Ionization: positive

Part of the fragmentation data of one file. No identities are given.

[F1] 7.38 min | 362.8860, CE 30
226.856 (100)

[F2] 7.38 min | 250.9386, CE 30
57.070 (66), 81.070 (34), 97.065 (38), 98.975 (40), 177.128 (48), 193.002 (31), 195.065 (35), 205.122 (25), 226.849 (100), 240.910 (48)

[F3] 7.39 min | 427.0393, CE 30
98.975 (41), 158.997 (40), 226.849 (100), 409.029 (41), 427.039 (78)

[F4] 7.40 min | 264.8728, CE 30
226.841 (43), 226.848 (85), 226.857 (100)

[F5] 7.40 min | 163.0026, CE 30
105.033 (99), 135.092 (100), 136.087 (62)

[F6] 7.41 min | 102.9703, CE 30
79.018 (62), 84.960 (86), 86.060 (100)

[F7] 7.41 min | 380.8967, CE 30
226.854 (100)

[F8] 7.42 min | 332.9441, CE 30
58.065 (25), 91.054 (89), 226.845 (83), 226.850 (100), 240.269 (34)

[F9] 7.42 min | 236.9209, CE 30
58.065 (19), 226.849 (100)

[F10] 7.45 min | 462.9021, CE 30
226.846 (100)

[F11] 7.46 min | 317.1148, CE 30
226.854 (69), 293.898 (46), 317.115 (100)

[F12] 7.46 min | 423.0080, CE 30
143.001 (100), 186.991 (54), 205.002 (51), 226.842 (64), 226.857 (73), 404.998 (91), 423.008 (77)

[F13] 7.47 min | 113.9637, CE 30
44.049 (100), 68.050 (3), 72.044 (4), 86.071 (42)

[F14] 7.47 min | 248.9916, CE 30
203.048 (86), 226.851 (84), 226.855 (100)

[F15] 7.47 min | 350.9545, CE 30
226.851 (100), 312.862 (32), 340.857 (56)

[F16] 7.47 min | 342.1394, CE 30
127.039 (21), 139.039 (27), 198.076 (21), 226.839 (30), 226.856 (62), 324.129 (49), 342.140 (100)

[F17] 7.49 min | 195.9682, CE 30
196.061 (45), 196.087 (58), 196.097 (84), 196.108 (100), 196.133 (36)

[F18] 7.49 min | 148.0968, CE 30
102.091 (7), 103.039 (4), 107.060 (4), 148.097 (100)

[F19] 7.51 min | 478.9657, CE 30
226.851 (100), 232.928 (19)

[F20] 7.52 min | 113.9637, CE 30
44.049 (100), 86.071 (45)

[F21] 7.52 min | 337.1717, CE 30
70.065 (40), 175.119 (16), 226.854 (42), 337.172 (100)

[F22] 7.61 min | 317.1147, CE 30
226.846 (100), 226.856 (55), 248.901 (29), 293.898 (25), 317.115 (50)

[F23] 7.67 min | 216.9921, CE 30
70.065 (26), 174.091 (26), 188.107 (100), 200.107 (73), 216.992 (25)

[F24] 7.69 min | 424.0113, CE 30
124.991 (35), 143.001 (42), 161.012 (35), 226.839 (63), 226.856 (100), 406.000 (60), 424.012 (70)

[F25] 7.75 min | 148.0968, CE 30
58.065 (2), 60.081 (2), 84.044 (2), 84.081 (1), 102.055 (3), 102.091 (11), 103.039 (3), 107.060 (1), 121.028 (2), 121.076 (2), 130.065 (1), 130.086 (2), 148.097 (100)

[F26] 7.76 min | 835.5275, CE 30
171.076 (84), 172.080 (25), 226.845 (100), 226.861 (22), 829.525 (37), 829.856 (34), 835.528 (23)

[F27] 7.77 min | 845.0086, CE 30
226.835 (18), 226.840 (60), 226.847 (16), 226.853 (97), 226.858 (51), 226.872 (14), 460.954 (58), 478.965 (14), 652.982 (100)

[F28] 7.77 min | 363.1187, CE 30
212.094 (18), 226.840 (22), 226.857 (28), 241.097 (43), 363.119 (100)

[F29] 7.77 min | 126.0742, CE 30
56.965 (3), 84.960 (100), 102.970 (17), 108.044 (5), 120.981 (4), 126.078 (12)

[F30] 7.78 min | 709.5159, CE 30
226.853 (3), 327.078 (19), 328.081 (12), 383.140 (16), 384.145 (14), 439.203 (10), 440.206 (19), 495.266 (22), 496.269 (43), 551.329 (11), 552.332 (34), 607.391 (3), 608.395 (14), 663.455 (7), 664.457 (56), 709.514 (100)
